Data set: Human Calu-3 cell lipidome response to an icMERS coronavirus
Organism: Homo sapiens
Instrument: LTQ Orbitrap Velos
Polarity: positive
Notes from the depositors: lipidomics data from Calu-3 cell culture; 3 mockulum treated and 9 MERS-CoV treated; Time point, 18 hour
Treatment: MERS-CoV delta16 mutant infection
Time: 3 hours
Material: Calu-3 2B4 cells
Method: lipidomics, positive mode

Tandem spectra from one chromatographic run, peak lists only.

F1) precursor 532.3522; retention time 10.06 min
peak 487.333 / 100, peak 431.282 / 26, peak 532.348 / 12, peak 514.283 / 6, peak 375.267 / 2, peak 146.034 / 2

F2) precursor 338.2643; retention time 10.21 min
peak 320.265 / 100, peak 321.274 / 70, peak 296.146 / 14, peak 303.325 / 14, peak 278.279 / 11, peak 279.264 / 10, peak 170.147 / 9, peak 306.251 / 6, peak 211.184 / 6, peak 239.249 / 6, peak 268.202 / 6, peak 238.180 / 6, peak 296.874 / 5, peak 254.072 / 5, peak 291.233 / 4, peak 261.209 / 4, peak 250.165 / 4, peak 222.166 / 4, peak 240.243 / 4, peak 208.080 / 3, peak 198.223 / 3, peak 192.231 / 3, peak 253.233 / 3, peak 180.209 / 3, peak 204.095 / 3, peak 195.096 / 3

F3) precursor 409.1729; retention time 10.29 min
peak 391.290 / 100, peak 392.275 / 50, peak 349.215 / 39, peak 390.419 / 21, peak 373.344 / 19, peak 363.086 / 18, peak 374.406 / 16, peak 279.144 / 12, peak 377.286 / 11, peak 351.079 / 11, peak 311.326 / 10, peak 401.296 / 9, peak 323.162 / 8, peak 309.146 / 8, peak 365.263 / 8, peak 379.264 / 7, peak 319.349 / 7, peak 213.080 / 7, peak 356.390 / 7, peak 209.084 / 6, peak 321.211 / 6, peak 137.009 / 6, peak 353.263 / 6, peak 195.233 / 6, peak 277.190 / 6, peak 185.039 / 5, peak 335.417 / 5, peak 201.184 / 5, peak 327.187 / 5, peak 324.824 / 5, peak 111.105 / 5, peak 336.191 / 5, peak 271.213 / 5, peak 295.304 / 5, peak 243.179 / 5, peak 281.225 / 5

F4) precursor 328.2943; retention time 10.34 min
peak 250.094 / 100, peak 310.151 / 76, peak 206.089 / 66, peak 105.033 / 49, peak 205.085 / 41, peak 249.090 / 35, peak 106.036 / 21, peak 292.224 / 10, peak 172.047 / 9, peak 171.044 / 8, peak 282.098 / 5, peak 226.885 / 5, peak 91.054 / 4, peak 256.197 / 4, peak 167.085 / 4, peak 150.064 / 3, peak 310.307 / 3, peak 98.984 / 3, peak 177.055 / 3, peak 213.194 / 2, peak 320.241 / 2, peak 217.264 / 2, peak 324.292 / 2

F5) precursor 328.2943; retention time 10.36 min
peak 310.241 / 100, peak 206.004 / 46, peak 204.996 / 34, peak 311.181 / 24, peak 253.028 / 17, peak 104.981 / 15, peak 250.984 / 15, peak 250.009 / 15, peak 292.212 / 12, peak 249.091 / 8, peak 106.129 / 7, peak 251.982 / 6, peak 282.164 / 5, peak 208.051 / 4, peak 256.198 / 4, peak 149.061 / 3, peak 232.120 / 3, peak 175.023 / 3, peak 272.182 / 3, peak 255.160 / 3, peak 268.207 / 3, peak 269.205 / 3, peak 298.247 / 2, peak 293.275 / 2, peak 267.296 / 2, peak 266.278 / 2, peak 207.032 / 2, peak 287.050 / 2, peak 213.101 / 2, peak 225.098 / 2, peak 181.014 / 2

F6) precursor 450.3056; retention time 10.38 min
peak 392.273 / 100, peak 432.336 / 23, peak 394.255 / 19, peak 393.175 / 12, peak 433.379 / 10, peak 395.214 / 6, peak 390.470 / 6, peak 415.356 / 5, peak 442.464 / 4, peak 406.760 / 4, peak 365.174 / 4, peak 366.089 / 4, peak 388.297 / 4, peak 438.362 / 4, peak 363.080 / 4, peak 292.282 / 3, peak 296.329 / 3, peak 309.036 / 3, peak 391.464 / 2, peak 377.359 / 2, peak 407.413 / 2, peak 414.206 / 2, peak 351.172 / 2, peak 401.446 / 2

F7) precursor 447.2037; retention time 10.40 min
peak 391.119 / 100, peak 353.191 / 65, peak 430.409 / 11, peak 289.149 / 8, peak 141.048 / 7, peak 392.095 / 6, peak 429.232 / 5, peak 354.217 / 5, peak 307.080 / 4, peak 431.060 / 4, peak 335.046 / 3, peak 85.075 / 3, peak 387.096 / 2

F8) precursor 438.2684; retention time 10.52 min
peak 421.287 / 100, peak 393.253 / 51, peak 392.303 / 7, peak 318.335 / 5, peak 378.228 / 3, peak 419.727 / 3, peak 410.381 / 2, peak 429.847 / 2

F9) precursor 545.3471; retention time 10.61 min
peak 527.160 / 100, peak 528.388 / 54, peak 487.301 / 33, peak 488.894 / 30, peak 485.266 / 30, peak 469.391 / 28, peak 381.225 / 24, peak 459.767 / 22, peak 426.896 / 22, peak 249.873 / 20, peak 483.290 / 20, peak 502.404 / 19, peak 509.229 / 19, peak 360.295 / 19, peak 510.226 / 19, peak 503.517 / 19, peak 413.342 / 17, peak 451.521 / 17, peak 425.256 / 16, peak 464.109 / 14, peak 501.278 / 13, peak 443.369 / 12, peak 329.172 / 12, peak 398.371 / 12, peak 424.441 / 12, peak 404.286 / 12, peak 536.988 / 11, peak 385.389 / 11, peak 195.084 / 10, peak 471.268 / 10, peak 153.051 / 9, peak 447.222 / 9, peak 374.803 / 9, peak 468.204 / 8, peak 534.506 / 8, peak 279.088 / 8

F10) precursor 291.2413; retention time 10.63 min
peak 273.194 / 100, peak 274.265 / 24, peak 207.168 / 23, peak 217.138 / 20, peak 245.125 / 19, peak 235.211 / 18, peak 221.230 / 15, peak 151.051 / 15, peak 169.143 / 12, peak 177.155 / 10, peak 137.022 / 10, peak 263.270 / 9, peak 190.132 / 9, peak 255.268 / 9, peak 123.041 / 8, peak 234.248 / 7, peak 219.121 / 6, peak 213.273 / 6, peak 159.003 / 6, peak 149.024 / 6, peak 233.175 / 6, peak 249.185 / 5, peak 195.096 / 5, peak 205.125 / 5, peak 256.159 / 5, peak 165.153 / 5, peak 259.207 / 4, peak 133.109 / 4, peak 175.094 / 4, peak 179.107 / 4, peak 108.976 / 4, peak 163.117 / 4, peak 230.933 / 4, peak 237.250 / 3, peak 193.125 / 3, peak 147.030 / 3

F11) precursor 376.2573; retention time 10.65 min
peak 320.157 / 100, peak 358.336 / 34, peak 319.172 / 24, peak 293.203 / 23, peak 318.262 / 18, peak 302.272 / 10, peak 292.276 / 8, peak 359.335 / 8, peak 321.171 / 5, peak 209.130 / 5, peak 275.258 / 5, peak 291.233 / 5, peak 294.259 / 4, peak 341.387 / 3, peak 317.226 / 3, peak 306.287 / 3, peak 316.176 / 3, peak 263.149 / 2, peak 264.114 / 2, peak 303.248 / 2

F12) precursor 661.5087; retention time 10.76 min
peak 522.383 / 100, peak 643.511 / 64, peak 474.417 / 20, peak 549.434 / 7, peak 587.537 / 6, peak 644.502 / 2

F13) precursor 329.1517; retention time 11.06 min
peak 210.078 / 100, peak 209.092 / 55, peak 270.261 / 19, peak 312.323 / 6, peak 313.260 / 3, peak 292.229 / 3, peak 294.295 / 2

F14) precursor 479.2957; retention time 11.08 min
peak 461.253 / 100, peak 419.155 / 29, peak 421.242 / 24, peak 392.297 / 22, peak 462.353 / 21, peak 443.378 / 12, peak 420.020 / 11, peak 434.374 / 11, peak 318.263 / 10, peak 470.257 / 9, peak 367.320 / 9, peak 444.279 / 8, peak 181.049 / 8, peak 339.250 / 7, peak 297.008 / 6, peak 305.242 / 6, peak 436.275 / 6, peak 325.221 / 5, peak 406.038 / 5, peak 377.432 / 5, peak 184.034 / 5, peak 350.182 / 5, peak 294.119 / 4, peak 372.385 / 4, peak 449.366 / 4, peak 348.230 / 4, peak 398.252 / 4, peak 310.337 / 4, peak 438.003 / 4, peak 234.962 / 4, peak 359.015 / 4, peak 225.098 / 3, peak 209.025 / 3, peak 295.091 / 3, peak 265.140 / 3, peak 217.256 / 3

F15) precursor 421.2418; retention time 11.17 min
peak 376.258 / 100, peak 291.193 / 42, peak 375.251 / 21, peak 235.118 / 5, peak 337.187 / 5, peak 321.142 / 3, peak 236.128 / 3, peak 253.128 / 2, peak 134.005 / 2

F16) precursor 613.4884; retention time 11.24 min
peak 318.209 / 100, peak 604.405 / 41, peak 595.557 / 30, peak 596.338 / 23, peak 358.031 / 21, peak 527.290 / 20, peak 554.037 / 14, peak 531.350 / 13, peak 569.524 / 10, peak 537.416 / 10, peak 357.183 / 9, peak 356.031 / 8, peak 555.560 / 8, peak 327.215 / 7, peak 568.429 / 7, peak 473.507 / 7, peak 551.585 / 7, peak 529.138 / 6, peak 552.936 / 6, peak 485.494 / 6, peak 605.067 / 6, peak 560.900 / 6, peak 453.313 / 5, peak 591.105 / 5, peak 548.071 / 5, peak 319.227 / 5, peak 509.384 / 4, peak 219.039 / 4, peak 528.201 / 4, peak 573.223 / 4, peak 487.798 / 4, peak 557.537 / 4, peak 596.965 / 4, peak 452.336 / 4, peak 345.252 / 4, peak 525.429 / 3

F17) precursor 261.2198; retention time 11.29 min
peak 243.156 / 100, peak 163.103 / 17, peak 149.040 / 14, peak 135.024 / 10, peak 177.106 / 8, peak 173.073 / 8, peak 161.093 / 7, peak 147.045 / 6, peak 121.022 / 6, peak 187.077 / 6, peak 233.169 / 5, peak 243.787 / 5, peak 159.051 / 4, peak 153.071 / 4, peak 145.057 / 4, peak 175.114 / 4, peak 215.124 / 3, peak 201.108 / 3, peak 133.032 / 2, peak 130.994 / 2, peak 113.113 / 2, peak 107.052 / 2

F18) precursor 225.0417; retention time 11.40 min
peak 207.145 / 100, peak 104.984 / 57, peak 209.057 / 55, peak 179.206 / 19, peak 151.187 / 12, peak 183.109 / 11, peak 123.048 / 9, peak 111.088 / 7, peak 109.125 / 6, peak 137.170 / 6, peak 165.010 / 6, peak 155.161 / 5, peak 211.030 / 5, peak 121.077 / 5, peak 81.102 / 4, peak 182.165 / 4, peak 113.034 / 4, peak 149.150 / 3, peak 168.163 / 2, peak 83.107 / 2, peak 184.212 / 2, peak 101.099 / 2, peak 127.095 / 2

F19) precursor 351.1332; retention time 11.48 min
peak 333.252 / 100, peak 334.339 / 14, peak 138.110 / 11, peak 293.149 / 10, peak 305.304 / 10, peak 291.246 / 9, peak 279.121 / 9, peak 315.201 / 9, peak 185.135 / 8, peak 295.052 / 8, peak 297.324 / 7, peak 195.171 / 7, peak 307.233 / 6, peak 281.829 / 5, peak 181.148 / 5, peak 309.316 / 5, peak 139.103 / 4, peak 245.143 / 4, peak 269.060 / 4, peak 239.194 / 4, peak 266.007 / 4, peak 237.160 / 4, peak 193.080 / 4, peak 323.312 / 4, peak 275.236 / 4, peak 227.109 / 3, peak 189.120 / 3, peak 267.123 / 3, peak 123.089 / 2, peak 262.286 / 2, peak 263.231 / 2, peak 111.115 / 2, peak 137.101 / 2, peak 328.292 / 2, peak 197.150 / 2, peak 289.227 / 2

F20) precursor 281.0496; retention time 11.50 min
peak 263.181 / 100, peak 245.169 / 47, peak 264.187 / 44, peak 246.200 / 18, peak 262.255 / 5, peak 165.089 / 4, peak 184.161 / 4, peak 170.173 / 3, peak 179.117 / 3, peak 149.167 / 3, peak 123.124 / 2, peak 163.086 / 2, peak 221.134 / 2, peak 156.060 / 2, peak 244.214 / 2, peak 151.035 / 2, peak 142.069 / 2

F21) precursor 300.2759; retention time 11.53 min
peak 300.276 / 100, peak 140.143 / 39, peak 263.732 / 18, peak 264.235 / 3, peak 228.167 / 2, peak 254.200 / 1, peak 291.763 / 1, peak 141.145 / 1, peak 244.216 / 1, peak 283.202 / 1, peak 195.846 / 1, peak 123.116 / 1

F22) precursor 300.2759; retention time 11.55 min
peak 140.095 / 100, peak 263.825 / 71, peak 282.275 / 36, peak 283.217 / 32, peak 291.852 / 11, peak 141.060 / 11, peak 265.236 / 9, peak 240.038 / 6, peak 254.270 / 6, peak 228.208 / 5, peak 241.270 / 5, peak 199.159 / 5, peak 210.185 / 3, peak 227.221 / 3, peak 134.963 / 3, peak 211.119 / 3, peak 284.146 / 3, peak 170.205 / 2, peak 99.100 / 2

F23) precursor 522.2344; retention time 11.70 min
peak 504.294 / 100, peak 449.202 / 77, peak 505.311 / 51, peak 513.495 / 24, peak 337.344 / 24, peak 462.312 / 17, peak 464.037 / 17, peak 461.673 / 8, peak 478.004 / 7, peak 436.850 / 7, peak 410.316 / 7, peak 304.318 / 6, peak 303.294 / 6, peak 419.380 / 6, peak 393.301 / 6, peak 466.493 / 6, peak 439.388 / 5, peak 494.404 / 5, peak 465.177 / 5, peak 318.251 / 4, peak 487.378 / 4, peak 440.211 / 4, peak 227.288 / 4, peak 486.499 / 4, peak 296.269 / 4, peak 490.390 / 4, peak 447.671 / 4, peak 400.972 / 3, peak 459.154 / 3, peak 320.098 / 3, peak 194.201 / 3, peak 385.104 / 3, peak 467.198 / 3, peak 396.202 / 3, peak 124.955 / 3, peak 340.188 / 3

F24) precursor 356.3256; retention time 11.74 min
peak 338.207 / 100, peak 339.276 / 50, peak 318.330 / 35, peak 341.034 / 22, peak 320.315 / 21, peak 255.301 / 21, peak 311.226 / 19, peak 315.158 / 14, peak 300.054 / 13, peak 268.090 / 13, peak 310.266 / 12, peak 299.237 / 12, peak 148.973 / 11, peak 256.218 / 10, peak 197.136 / 10, peak 198.182 / 10, peak 190.133 / 9, peak 129.025 / 9, peak 296.078 / 8, peak 269.057 / 8, peak 101.133 / 8, peak 324.121 / 8, peak 280.185 / 8, peak 234.079 / 8, peak 321.299 / 7, peak 312.945 / 7, peak 301.162 / 7, peak 215.250 / 7, peak 297.043 / 6, peak 295.202 / 5, peak 165.011 / 5, peak 239.297 / 5, peak 103.057 / 5, peak 278.204 / 4, peak 171.069 / 4, peak 154.929 / 4

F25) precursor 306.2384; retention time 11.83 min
peak 306.239 / 100, peak 222.123 / 4, peak 288.231 / 3, peak 264.986 / 2, peak 223.107 / 2, peak 226.884 / 1, peak 222.976 / 1, peak 164.921 / 1, peak 285.226 / 1, peak 121.104 / 1, peak 124.886 / 1, peak 254.718 / 1, peak 207.979 / 1

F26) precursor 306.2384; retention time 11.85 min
peak 288.331 / 100, peak 252.276 / 93, peak 289.247 / 81, peak 271.277 / 26, peak 184.170 / 18, peak 270.153 / 17, peak 242.969 / 14, peak 248.311 / 14, peak 223.245 / 14, peak 204.247 / 12, peak 260.299 / 11, peak 250.202 / 11, peak 265.074 / 9, peak 249.263 / 8, peak 231.197 / 8, peak 262.285 / 7, peak 222.243 / 6, peak 194.235 / 6, peak 265.998 / 6, peak 209.133 / 6, peak 226.196 / 5, peak 252.929 / 5, peak 151.114 / 5, peak 274.296 / 4, peak 247.309 / 4, peak 221.039 / 4, peak 177.200 / 4, peak 156.197 / 4, peak 123.050 / 4, peak 191.212 / 4, peak 166.139 / 4, peak 202.161 / 3, peak 205.118 / 3, peak 187.102 / 3, peak 165.025 / 3, peak 268.287 / 3

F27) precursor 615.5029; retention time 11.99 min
peak 597.550 / 100, peak 320.317 / 90, peak 531.188 / 51, peak 555.311 / 47, peak 598.332 / 37, peak 571.390 / 29, peak 573.211 / 25, peak 558.288 / 23, peak 580.541 / 19, peak 556.232 / 19, peak 418.330 / 19, peak 501.589 / 18, peak 530.151 / 16, peak 572.446 / 15, peak 557.395 / 15, peak 533.265 / 14, peak 528.502 / 13, peak 552.300 / 13, peak 152.188 / 13, peak 221.065 / 13, peak 510.376 / 11, peak 539.473 / 11, peak 540.203 / 11, peak 599.465 / 10, peak 295.284 / 10, peak 292.304 / 9, peak 438.436 / 9, peak 503.573 / 9, peak 525.466 / 9, peak 561.886 / 9, peak 467.306 / 9, peak 391.358 / 9, peak 441.449 / 8, peak 403.271 / 8, peak 542.461 / 8, peak 579.002 / 8

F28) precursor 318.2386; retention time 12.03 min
peak 300.188 / 100, peak 301.184 / 26, peak 290.250 / 20, peak 283.273 / 11, peak 194.143 / 8, peak 260.143 / 7, peak 149.126 / 6, peak 263.012 / 6, peak 255.319 / 5, peak 206.081 / 4, peak 134.994 / 4, peak 155.059 / 4, peak 289.251 / 3, peak 262.221 / 3, peak 272.328 / 3, peak 125.012 / 3

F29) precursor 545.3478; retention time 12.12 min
peak 527.380 / 100, peak 528.345 / 54, peak 487.282 / 36, peak 510.141 / 17, peak 460.383 / 17, peak 501.068 / 16, peak 536.073 / 13, peak 489.291 / 12, peak 246.987 / 12, peak 483.268 / 11, peak 464.219 / 11, peak 485.177 / 10, peak 399.182 / 8, peak 138.065 / 8, peak 403.440 / 8, peak 202.165 / 8, peak 342.240 / 8, peak 509.503 / 7, peak 207.970 / 7, peak 520.183 / 7, peak 503.416 / 7, peak 362.300 / 7, peak 418.086 / 7, peak 301.291 / 7, peak 263.231 / 6, peak 465.345 / 6, peak 326.193 / 6, peak 351.232 / 5, peak 531.255 / 5, peak 274.043 / 5, peak 363.156 / 5, peak 413.405 / 5, peak 364.329 / 5, peak 248.927 / 5, peak 406.254 / 5, peak 435.214 / 5

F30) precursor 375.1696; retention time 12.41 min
peak 319.108 / 100, peak 375.171 / 98, peak 263.046 / 26
